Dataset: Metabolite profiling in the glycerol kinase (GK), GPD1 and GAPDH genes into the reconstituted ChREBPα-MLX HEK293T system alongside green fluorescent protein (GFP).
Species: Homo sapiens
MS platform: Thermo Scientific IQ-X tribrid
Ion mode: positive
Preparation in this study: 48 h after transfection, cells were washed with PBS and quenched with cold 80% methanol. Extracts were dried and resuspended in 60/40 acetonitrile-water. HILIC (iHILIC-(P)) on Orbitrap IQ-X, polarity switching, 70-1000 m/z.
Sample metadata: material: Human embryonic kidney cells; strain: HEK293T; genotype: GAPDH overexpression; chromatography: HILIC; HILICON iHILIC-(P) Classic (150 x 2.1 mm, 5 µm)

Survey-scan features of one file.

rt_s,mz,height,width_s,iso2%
122,239.149,2.3e7,6,-
122,256.176,6.2e6,6,-
122,524.371,4.1e6,7,6
122,283.123,1.6e6,6,-
122,480.346,1.5e6,6,-
122,544.339,1.1e6,7,-
124,522.356,1.3e7,7,-
124,314.181,2.6e6,8,-
124,191.092,1.1e6,6,-
124,510.392,1.1e6,6,-
124,297.155,9.3e5,8,-
125,496.340,2.1e7,6,5
125,300.290,1.5e6,8,-
125,508.377,1.3e6,6,-
125,534.296,1.0e6,8,-
125,372.311,8.8e5,6,-
125,518.322,8.5e5,8,-
125,520.340,8.2e5,8,-
127,195.123,1.0e8,6,1
127,212.149,7.1e6,6,-
127,133.086,6.2e6,6,-
127,89.060,5.2e6,11,-
127,148.043,3.2e6,8,4
127,177.112,2.9e6,6,-
127,176.038,1.5e6,8,4
127,217.105,1.4e6,6,-
127,233.079,1.1e6,6,-
127,107.070,8.3e5,6,-
128,138.091,5.1e6,6,-
128,482.361,4.1e6,8,-
128,494.325,3.9e6,8,-
128,144.066,3.4e6,6,-
128,234.207,7.2e5,6,-
130,468.309,3.5e6,6,-
130,229.155,3.0e6,11,-
130,343.296,1.1e6,6,-
130,116.071,8.5e5,67,-
131,253.129,5.3e6,6,1
131,270.155,3.2e6,6,-
131,326.208,1.1e6,9,-
133,151.097,5.5e7,6,1
133,271.075,2.3e7,5,4
133,168.123,1.2e7,6,-
133,146.027,6.6e6,6,4
133,209.102,6.1e6,5,-
133,130.086,1.9e6,6,-
133,267.145,9.8e5,5,-
133,139.050,8.5e5,6,-
133,215.139,8.0e5,8,-
134,124.087,8.5e5,8,-
137,228.100,3.2e6,100,-
137,171.149,1.1e6,185,-
137,118.086,9.7e5,42,-
147,298.097,8.9e6,23,-
151,123.055,2.3e7,13,-
151,124.059,1.6e6,13,-
153,271.075,7.8e6,19,4
154,299.101,1.0e6,22,-
158,150.055,1.6e6,14,-
159,168.066,4.7e6,14,-
164,209.102,2.8e6,14,-
165,167.093,1.6e6,9,-
165,215.139,1.5e6,12,-
165,104.071,1.1e6,42,-
170,170.081,1.4e8,9,1
170,347.141,1.7e6,8,-
170,396.182,7.3e5,8,-
172,152.071,9.9e6,9,-
172,397.178,2.5e6,9,4
172,170.085,1.5e6,11,58
172,260.186,1.3e6,23,-
173,220.123,8.1e5,11,-
181,104.071,1.1e6,14,-
188,114.066,1.5e6,7,-
188,104.071,1.0e6,12,-
191,252.109,1.1e6,13,3
200,118.123,9.3e5,13,-
204,246.170,3.1e7,22,1
215,220.118,5.6e7,58,1
215,202.108,1.0e6,57,-
216,242.100,3.3e6,54,1
216,240.102,1.7e6,12,-
216,244.155,1.5e6,16,-
220,134.118,1.4e7,12,-
220,135.121,9.0e5,12,-
223,116.071,8.7e5,68,-
225,171.077,6.0e6,25,-
228,114.067,1.6e6,12,-
229,268.104,1.4e6,12,2
229,112.051,1.2e6,9,-
229,258.109,8.3e5,13,-
231,305.125,8.9e5,6,-
231,165.076,8.8e5,13,-
231,146.081,8.3e5,6,-
231,86.060,8.1e5,7,-
231,85.076,7.5e5,15,-
232,198.088,1.8e7,6,1
232,156.066,7.2e5,6,-
234,141.066,4.1e7,6,-
234,114.055,8.1e5,6,-
